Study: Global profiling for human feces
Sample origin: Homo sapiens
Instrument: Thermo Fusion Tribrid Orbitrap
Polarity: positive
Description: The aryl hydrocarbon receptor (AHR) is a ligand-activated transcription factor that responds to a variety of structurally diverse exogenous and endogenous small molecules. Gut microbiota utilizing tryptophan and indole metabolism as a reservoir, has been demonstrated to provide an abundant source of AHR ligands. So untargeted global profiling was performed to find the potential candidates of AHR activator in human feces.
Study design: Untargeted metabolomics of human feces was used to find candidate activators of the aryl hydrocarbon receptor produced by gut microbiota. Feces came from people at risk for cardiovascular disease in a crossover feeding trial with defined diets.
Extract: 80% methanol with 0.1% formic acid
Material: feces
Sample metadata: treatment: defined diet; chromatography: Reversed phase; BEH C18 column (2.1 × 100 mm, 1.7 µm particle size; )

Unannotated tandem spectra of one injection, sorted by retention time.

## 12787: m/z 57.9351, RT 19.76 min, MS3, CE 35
mz,intensity
52.1842,73
52.4211,89
52.6796,92
53.1473,81
54.2139,75
54.6216,100
55.0105,69

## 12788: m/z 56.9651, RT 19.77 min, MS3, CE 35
mz,intensity
51.3422,58
52.1552,73
56.9654,100

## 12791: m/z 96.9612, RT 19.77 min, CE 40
mz,intensity
55.0181,6
55.9347,100
69.0337,6
72.9374,10

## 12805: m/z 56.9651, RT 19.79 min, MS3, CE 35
mz,intensity
53.3603,35
53.4349,28
54.5038,35
54.6496,26
56.9652,100

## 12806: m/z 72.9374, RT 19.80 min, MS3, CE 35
mz,intensity
52.6584,65
52.9958,57
53.1188,66
55.0334,53
55.9347,68
57.6461,71
57.9663,64
59.5958,63
60.4285,68
61.7345,67
62.1128,69
62.8211,66
62.8772,64
63.2275,57
63.8728,76
65.8889,61
67.2436,74
67.3404,100
68.7370,58
72.9372,81

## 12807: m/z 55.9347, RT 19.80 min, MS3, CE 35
mz,intensity
56.3216,100

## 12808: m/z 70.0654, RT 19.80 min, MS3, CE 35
mz,intensity
53.8272,7
54.0443,9
54.3417,8
56.0672,7
59.1650,7
60.3537,8
60.5329,7
60.7464,7
62.5715,7
66.4981,7
70.0653,100

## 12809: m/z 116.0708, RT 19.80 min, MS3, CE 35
mz,intensity
77.4320,100
110.3796,97

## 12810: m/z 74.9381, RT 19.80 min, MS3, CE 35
mz,intensity
51.2550,88
52.1728,100
53.5890,72
56.1440,78
57.3023,66
57.9351,97
58.9668,64
59.8000,84
66.0181,91
67.9470,77
69.8534,65
69.9871,78
70.7380,67

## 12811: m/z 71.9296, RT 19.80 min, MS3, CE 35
mz,intensity
55.9346,87
71.9299,100

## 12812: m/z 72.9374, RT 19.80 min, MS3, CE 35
mz,intensity
55.9348,79
72.9376,100

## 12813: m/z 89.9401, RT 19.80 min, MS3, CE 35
mz,intensity
71.9296,48
72.9299,16
72.9373,100
